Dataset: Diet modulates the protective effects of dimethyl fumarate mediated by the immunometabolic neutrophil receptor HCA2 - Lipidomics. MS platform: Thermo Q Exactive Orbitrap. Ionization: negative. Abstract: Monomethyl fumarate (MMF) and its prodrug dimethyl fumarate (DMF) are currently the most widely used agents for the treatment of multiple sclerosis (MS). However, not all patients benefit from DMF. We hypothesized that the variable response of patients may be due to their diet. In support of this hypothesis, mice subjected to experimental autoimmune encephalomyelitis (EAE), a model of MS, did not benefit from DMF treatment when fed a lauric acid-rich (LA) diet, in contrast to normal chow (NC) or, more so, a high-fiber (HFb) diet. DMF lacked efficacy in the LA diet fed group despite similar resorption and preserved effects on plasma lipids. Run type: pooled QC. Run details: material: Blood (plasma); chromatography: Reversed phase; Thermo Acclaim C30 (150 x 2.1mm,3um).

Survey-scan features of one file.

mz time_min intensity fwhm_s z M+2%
1560.1210 9.12 1.3e8 14 1 47
742.5397 9.12 1.3e8 14 1 -
2317.6721 9.12 2.5e7 14 1 106
816.5758 9.12 8.1e6 18 1 14
870.5479 9.12 7.7e6 22 1 15
1628.1060 9.12 4.6e6 18 1 57
846.5862 9.12 4.4e6 14 1 10
743.4878 9.12 2.0e6 14 - -
1565.1353 9.12 1.9e6 14 - -
1574.1354 9.12 1.7e6 10 - -
2387.6686 9.12 1.6e6 14 - -
859.5341 9.17 1.5e7 14 1 15
830.5345 9.17 6.5e6 10 1 -
885.5496 9.17 6.1e6 18 1 -
798.5297 9.17 5.8e6 14 1 -
804.5220 9.17 5.4e6 18 1 -
722.5135 9.17 3.1e6 11 - -
749.5814 9.17 1.6e6 18 1 -
738.5089 9.24 7.4e7 11 1 11
1586.1346 9.24 2.7e7 18 1 53
767.5586 9.24 1.1e7 11 - -
822.5294 9.24 7.8e6 14 1 16
909.5503 9.24 7.1e6 14 - -
806.4953 9.24 1.5e6 15 - -
834.5649 9.24 9.6e5 14 - -
828.5765 9.29 2.0e8 21 1 14
768.5557 9.29 2.2e7 18 1 11
1612.1466 9.29 9.1e6 29 1 47
2370.7059 9.29 3.7e6 18 1 42
1654.1239 9.29 2.6e6 21 1 49
1496.0682 9.29 1.8e6 15 1 -
2395.7104 9.29 1.0e6 25 1 84
872.6019 9.29 9.8e5 28 1 -
896.5640 9.36 4.9e6 22 1 14
554.5152 9.36 1.9e6 11 - -
1680.1397 9.36 1.6e6 14 1 48
1522.0839 9.36 1.5e6 14 1 54
600.5210 9.36 1.3e6 14 - -
764.5241 9.42 1.9e7 15 1 -
835.5344 9.42 9.6e6 15 1 13
864.5764 9.42 2.7e6 15 - -
832.5112 9.42 1.2e6 15 1 -
761.5829 9.42 1.0e6 18 1 15
1548.0999 9.42 9.8e5 15 1 -
780.5197 9.47 4.2e6 14 1 -
1476.8572 9.47 9.9e5 14 1 -
1550.2085 9.54 4.0e6 11 1 44
865.5880 9.54 3.0e6 22 1 31
841.5798 9.54 2.1e6 18 - -
1555.1643 9.54 2.0e6 14 - -
736.5770 9.54 1.1e6 15 - -
1649.1658 9.54 9.3e5 14 1 -
797.6054 9.59 1.3e8 15 1 13
852.5770 9.59 1.1e8 18 1 -
737.5838 9.59 1.9e7 15 1 10
714.5088 9.59 1.2e7 15 1 10
1638.1554 9.59 1.0e7 18 1 41
792.5554 9.59 1.0e7 18 1 20
796.5996 9.59 7.3e6 15 - -
1605.1800 9.59 4.9e6 15 1 63
836.5818 9.59 3.8e6 15 1 -
1636.1512 9.59 3.5e6 18 1 -
1581.1797 9.59 3.5e6 15 1 52
920.5643 9.59 2.8e6 22 1 -
1660.1539 9.59 1.8e6 15 1 90
2445.7225 9.59 1.6e6 11 1 87
2390.7508 9.59 1.2e6 15 1 -
1706.1461 9.59 1.2e6 25 1 34
811.6199 9.59 1.2e6 15 1 -
885.5508 9.65 4.2e8 15 1 16
1772.1053 9.65 1.1e7 15 1 60
1669.1269 9.65 9.4e6 15 1 57
1693.1263 9.65 8.5e6 15 1 62
953.5381 9.65 6.7e6 18 1 17
790.5621 9.65 5.1e6 18 1 -
862.5970 9.65 1.9e6 18 1 -
1794.0868 9.65 1.6e6 14 1 54
2581.6716 9.65 1.3e6 15 1 37
1643.1107 9.65 1.3e6 22 1 -
2421.7247 9.65 1.1e6 18 1 90
2476.6912 9.65 1.1e6 15 1 -
2555.6708 9.65 1.0e6 18 1 -
1761.1138 9.65 9.7e5 15 1 69
746.5140 9.72 1.0e7 18 1 -
740.5243 9.72 8.3e6 14 1 -
1719.1432 9.72 1.4e6 14 1 65
1737.1125 9.72 1.1e6 21 1 69
854.5902 9.78 2.8e7 33 - -
878.5930 9.78 1.9e7 18 1 15
810.5667 9.78 7.3e6 14 1 -
772.5300 9.83 2.8e6 14 1 -
861.5512 9.89 4.5e7 14 1 15
840.5776 9.89 1.3e7 14 1 -
851.6301 9.89 7.8e6 14 1 14
780.5562 9.89 1.4e6 14 1 -
791.6080 9.89 1.1e6 14 1 -
908.5645 9.89 1.0e6 17 1 -
1645.1218 9.89 1.0e6 33 1 -
929.5390 9.95 2.6e6 14 1 17
810.5307 9.95 1.7e6 14 1 -
709.5536 10.01 6.6e6 14 1 -
764.5253 10.06 6.2e6 17 1 15
848.5463 10.06 1.4e6 13 1 -
786.5669 10.11 2.9e6 16 1 -
880.5692 10.11 1.4e6 12 1 -
873.5509 10.11 1.0e6 12 1 -
816.5776 10.17 2.9e7 17 1 13
812.5830 10.17 2.2e7 16 1 14
756.5557 10.17 3.4e6 17 1 11
752.5610 10.17 2.9e6 16 1 11
884.5645 10.17 1.9e6 13 - -
790.5401 10.17 1.6e6 13 1 -
906.5839 10.17 1.4e6 17 1 -
838.5975 10.22 1.8e7 17 1 13
722.5141 10.22 1.5e7 14 1 12
842.5919 10.22 3.5e6 21 1 -
922.5800 10.22 1.6e6 44 1 -
778.5783 10.22 1.6e6 13 - -
964.5520 10.22 1.4e6 18 1 -
1622.1733 10.22 1.2e6 18 1 50
1600.1577 10.22 1.1e6 14 1 61
790.5016 10.22 1.1e6 14 1 -
828.5774 10.28 7.5e7 18 1 -
473.4000 10.28 2.2e7 14 1 6
855.5958 10.28 1.3e7 28 1 7
768.5557 10.28 8.1e6 18 1 -
896.5640 10.28 4.4e6 18 1 17
519.4058 10.28 1.7e6 14 - -
774.5313 10.28 1.2e6 18 1 -
1680.1419 10.28 1.0e6 20 1 56
748.5299 10.35 4.4e6 30 1 -
1662.1690 10.35 3.4e6 14 1 64
904.6077 10.35 2.0e6 18 1 25
1688.1838 10.35 1.9e6 14 1 -
795.5753 10.35 1.0e6 24 1 -
878.5931 10.41 1.3e8 14 1 18
946.5799 10.41 6.4e6 14 1 18
819.5747 10.41 4.9e6 14 1 -
1712.1841 10.41 4.5e6 14 1 -
1612.1511 10.41 3.1e6 21 1 -
892.6085 10.41 1.3e6 18 1 -
1014.5680 10.41 1.3e6 24 - -
1609.1934 10.41 1.1e6 21 1 57
778.5617 10.45 5.3e7 14 1 12
775.5984 10.45 1.4e7 18 1 12
887.5658 10.45 1.0e7 14 1 18
718.5401 10.45 9.6e6 14 1 9
788.5823 10.45 5.3e6 18 1 12
911.5662 10.45 4.3e6 14 1 15
715.5765 10.45 3.8e6 14 1 -
582.5108 10.45 3.2e6 14 1 -
846.5485 10.45 1.5e6 14 1 -
536.5052 10.45 1.3e6 14 - -
1588.1507 10.45 1.1e6 18 1 -
815.6002 10.45 1.0e6 18 - -
824.5449 10.52 1.4e7 18 1 -
1538.1358 10.52 5.4e6 14 1 47
1638.1667 10.52 5.3e6 14 1 -
1452.8576 10.52 3.3e6 14 1 37
2397.7330 10.52 1.2e6 14 1 -
1536.1792 10.52 1.1e6 12 - -
698.5137 10.59 2.9e6 16 1 -
848.6026 10.59 2.8e6 19 1 17
1426.8419 10.59 2.5e6 15 1 40
804.5149 10.59 2.3e6 19 - -
950.5072 10.59 1.7e6 16 1 -
804.4768 10.59 1.3e6 19 - -
866.5909 10.59 1.1e6 19 1 -
1578.1648 10.59 1.0e6 16 1 -
2297.7077 10.59 9.7e5 16 1 -
1584.1198 10.59 9.5e5 18 1 -
804.5776 10.64 5.7e8 19 1 13
744.5558 10.64 8.1e7 19 1 11
1564.1525 10.64 6.5e7 19 1 50
2323.7199 10.64 1.1e7 15 1 102
872.5642 10.64 1.0e7 19 1 14
1632.1381 10.64 5.9e6 19 1 48
818.5929 10.64 5.2e6 15 1 14
2391.7077 10.64 2.1e6 19 1 -
724.5299 10.64 2.0e6 18 1 -
794.5448 10.64 1.3e6 16 - -
745.5039 10.64 1.2e6 15 1 -
750.5432 10.64 9.9e5 18 - -
1590.1671 10.71 1.3e7 14 1 50
2349.7336 10.71 2.9e6 18 1 100
898.5796 10.71 2.1e6 18 - -
1658.1559 10.71 1.9e6 14 1 52
899.5689 10.71 1.7e6 26 - -
940.5515 10.71 9.6e5 22 1 -
1478.8725 10.77 4.3e6 17 1 41
1682.1554 10.77 2.1e6 13 1 -
2373.7341 10.77 1.9e6 10 1 -
827.6286 10.77 1.6e6 14 1 -
2399.7492 10.77 1.5e6 14 1 -
1614.1673 10.81 1.7e7 13 1 60
1641.1883 10.81 1.2e7 17 - -
880.6072 10.81 8.0e6 23 1 20
800.5462 10.81 5.5e6 17 1 -
790.5409 10.81 4.6e6 17 1 13
2423.7508 10.81 3.1e6 17 1 -
2493.7469 10.81 1.0e6 23 1 -
854.5933 10.88 5.3e8 17 1 16
1664.1853 10.88 5.5e7 14 1 58
794.5717 10.88 4.7e7 17 1 13
2473.7642 10.88 8.3e6 14 1 -
868.6071 10.88 5.3e6 17 1 15
2449.7657 10.88 2.2e6 14 1 -
898.6188 10.88 2.1e6 17 1 20
1690.1994 10.88 1.3e6 17 1 63
801.6115 10.88 9.8e5 28 1 -
922.5800 10.93 1.0e7 19 1 18
1732.1713 10.93 4.8e6 17 1 62
2541.7522 10.93 1.6e6 17 1 -
844.5644 10.93 1.2e6 17 1 44
864.6122 10.93 1.1e6 19 1 -
833.5548 11.00 1.6e6 13 1 -
1800.1571 11.00 1.4e6 10 1 50
748.5301 11.05 2.8e6 13 1 -
1708.1715 11.05 1.9e6 13 1 62
1698.1647 11.05 1.7e6 9 1 -
913.5812 11.05 1.5e6 13 - -
1452.8574 11.05 1.4e6 13 1 39
887.5660 11.09 3.5e7 12 1 16
1640.1836 11.09 1.3e7 16 - -
1642.1943 11.09 9.6e6 16 1 26
2426.7683 11.09 4.6e6 16 1 62
853.6454 11.09 2.5e6 12 - -
2495.7633 11.09 1.0e6 12 1 28
1673.1589 11.15 4.5e6 13 1 57
716.5240 11.15 3.4e6 16 1 -
830.5278 11.15 2.9e6 19 1 20
1590.1689 11.15 1.9e6 19 1 47
976.5254 11.15 1.3e6 26 1 32
830.5936 11.19 8.2e8 19 1 15
1616.1842 11.19 1.2e8 16 1 54
770.5713 11.19 9.4e7 19 1 12
2401.7670 11.19 2.2e7 13 1 109
898.5799 11.19 1.2e7 33 1 18
844.6069 11.19 7.7e6 19 1 16
874.6174 11.19 3.6e6 19 1 18
820.5630 11.19 1.6e6 23 1 45
1630.1986 11.19 1.4e6 16 1 51
771.5178 11.19 1.3e6 13 1 -
266.9806 11.19 1.2e6 13 - -
267.0920 11.19 9.3e5 13 - -
1684.1719 11.26 6.8e6 26 1 56
2469.7512 11.26 2.5e6 23 1 -
742.5394 11.26 2.3e6 16 1 -
766.5406 11.36 4.6e7 13 1 12
1552.1317 11.36 5.7e6 13 1 48
2338.7189 11.36 1.6e6 13 1 -
1752.1582 11.36 1.5e6 24 1 55
863.5659 11.42 9.2e6 14 1 14
834.5270 11.42 2.4e6 14 1 -
834.5659 11.42 1.8e6 14 1 16
1620.1124 11.42 1.1e6 14 1 57
842.5932 11.42 9.8e5 17 1 -
966.5677 11.48 2.9e6 23 1 16
1466.8736 11.48 1.9e6 17 1 38
853.6451 11.48 1.7e6 20 1 11
808.5519 11.54 4.4e6 17 1 14
471.3848 11.54 1.4e6 13 - -
1034.5561 11.54 1.4e6 21 1 16
892.6082 11.54 1.0e6 14 1 -
1498.9012 11.59 1.4e6 13 1 43
762.5671 11.59 9.3e5 16 1 -
840.6137 11.65 3.4e6 20 1 16
868.6064 11.65 1.2e6 20 1 -
742.5407 11.70 2.8e7 13 1 13
810.5283 11.70 2.5e6 13 1 14
866.6288 11.70 2.1e6 20 1 -
750.5454 11.70 2.1e6 17 1 16
906.6240 11.70 1.7e6 13 1 17
1016.5857 11.70 1.6e6 20 1 15
1666.2012 11.70 1.4e6 17 1 -
1578.1472 11.70 1.3e6 13 1 -
1440.8588 11.70 1.2e6 20 1 41
788.5824 11.70 1.0e6 17 1 -
880.6087 11.74 7.8e7 20 1 18
818.5936 11.74 7.7e6 20 1 66
948.5960 11.74 5.1e6 20 1 21
1692.2167 11.74 4.4e6 17 1 59
1716.2175 11.74 1.9e6 13 1 77
1760.2035 11.74 1.7e6 17 1 70
864.6132 11.74 1.6e6 20 1 -
1642.2013 11.74 1.2e6 17 1 48
1554.1477 11.74 9.5e5 13 1 55
856.6093 11.81 9.6e7 20 1 15
796.5873 11.81 7.8e6 20 1 13
924.5965 11.81 6.0e6 32 1 16
1668.2152 11.81 3.4e6 17 1 56
1736.2020 11.81 1.4e6 20 1 56
774.5458 11.87 1.3e7 14 1 16
842.5341 11.87 9.8e5 17 1 -
992.5842 11.93 2.2e6 32 1 18
838.5987 11.93 1.8e6 19 1 -
784.5516 11.93 1.2e6 17 1 -
764.5831 11.98 4.2e6 19 1 12
810.5670 11.98 1.7e6 16 1 14
790.5992 12.03 9.9e6 22 1 12
730.5777 12.03 1.4e6 22 1 13
868.6094 12.08 6.0e6 15 1 20
1060.5718 12.08 1.1e6 29 1 -
1466.8758 12.08 9.5e5 15 1 38
889.5843 12.24 3.3e6 13 1 15
792.5578 12.24 2.2e6 16 1 -
768.5575 12.24 1.6e6 16 1 -
700.5314 12.24 1.5e6 16 1 -
776.5629 12.28 8.1e6 16 1 14
844.5517 12.28 1.4e6 12 1 -
750.5459 12.45 2.5e7 16 1 13
844.6095 12.45 1.6e7 16 1 15
882.6246 12.45 1.2e7 16 1 15
840.6148 12.45 6.7e6 20 1 16
818.5337 12.45 2.5e6 16 1 15
802.5619 12.45 2.2e6 16 1 -
912.5970 12.45 1.4e6 20 1 -
784.5878 12.45 1.3e6 20 1 8
950.6127 12.45 9.8e5 20 1 15
856.6091 12.50 5.3e7 17 1 16
1480.8912 12.50 4.5e7 16 1 39
796.5877 12.50 4.3e6 17 1 -
1548.8772 12.50 3.1e6 16 1 40
1481.3917 12.50 1.7e6 14 1 -
2292.4913 12.50 1.1e6 14 1 89
924.5967 12.56 4.5e6 20 1 16
992.5843 12.56 1.8e6 20 1 20
1668.2165 12.56 9.9e5 17 1 58
1060.5720 12.62 9.9e5 16 - -
829.6465 12.67 7.1e6 16 1 16
769.6241 12.67 1.1e6 16 1 18
897.6337 12.67 9.6e5 16 1 -
1522.8612 12.72 2.1e6 16 1 37
610.5424 12.72 1.1e6 13 - -
1454.8751 12.78 2.8e7 16 1 37
806.5935 12.78 2.0e7 17 1 13
803.6300 12.78 5.0e6 17 1 13
816.6147 12.78 2.9e6 17 1 13
746.5719 12.78 2.4e6 17 1 14
874.5801 12.78 1.5e6 16 1 14
743.6076 12.78 1.0e6 17 1 -
1594.1973 12.82 1.7e6 17 1 53
2242.4717 12.82 1.1e6 14 1 92
726.5454 12.88 4.6e6 17 1 -
978.5401 12.88 1.1e6 26 - -
1647.2342 12.88 1.0e6 13 1 -
832.6091 12.95 2.8e8 20 1 14
772.5868 12.95 2.9e7 20 1 12
1620.2143 12.95 2.1e7 14 1 52
900.5958 12.95 1.3e7 26 1 15
752.5608 12.95 7.4e6 17 1 13
1688.2024 12.95 5.5e6 20 1 55
2407.8121 12.95 2.9e6 14 1 -
846.6225 12.95 2.7e6 20 1 18
2475.7982 12.95 1.6e6 20 1 -
876.6343 12.95 1.2e6 20 1 18
822.5808 12.95 1.0e6 23 1 43
855.6600 12.99 3.7e7 17 1 15
1643.2689 12.99 5.0e6 17 1 54
795.6385 12.99 4.3e6 20 1 14
1711.2549 12.99 1.5e6 17 1 50
768.5565 12.99 1.3e6 14 1 -
971.6640 12.99 9.6e5 14 1 31
923.6486 13.06 2.8e6 19 1 18
1756.1898 13.06 1.9e6 26 1 59
968.5831 13.11 3.5e6 33 1 15
572.4323 13.11 9.9e5 13 1 -
1824.1752 13.11 9.5e5 26 1 59
1036.5717 13.16 1.7e6 22 1 19
826.6446 13.21 1.6e6 16 1 17
1480.8910 13.21 1.3e6 16 1 79
780.6380 13.21 9.6e5 16 1 -
858.6255 13.32 1.2e7 19 1 15
829.6475 13.32 6.9e6 16 1 14
728.5623 13.32 3.7e6 17 1 11
882.6257 13.32 2.6e6 19 1 25
776.5627 13.32 2.4e6 16 1 -
800.6294 13.32 2.1e6 16 1 13
926.6137 13.32 1.6e6 22 1 18
754.6226 13.32 1.5e6 16 1 13
769.6248 13.32 1.1e6 16 1 12
897.6347 13.32 1.1e6 16 1 13
798.6043 13.32 9.3e5 19 1 -
744.5582 13.43 3.6e6 15 1 13
852.6615 13.57 3.3e6 12 1 16
806.6554 13.57 1.4e6 15 1 17
843.6650 13.86 6.0e6 15 1 14
836.5847 13.86 1.5e6 15 1 -
826.6454 13.86 1.4e6 13 1 15
911.6514 13.86 1.1e6 18 1 17
1468.8943 13.90 1.5e7 13 1 38
1536.8807 13.90 2.0e6 13 1 41
842.6760 13.95 3.6e6 10 - -
888.6821 13.95 2.3e6 10 1 17
778.5796 14.07 1.9e6 16 1 14
817.6483 14.17 1.5e6 20 1 14
816.6609 14.17 1.3e6 16 - -
802.5795 14.25 3.6e6 13 1 -
846.6269 14.25 2.6e6 21 1 13
884.6430 14.25 1.0e6 21 1 24
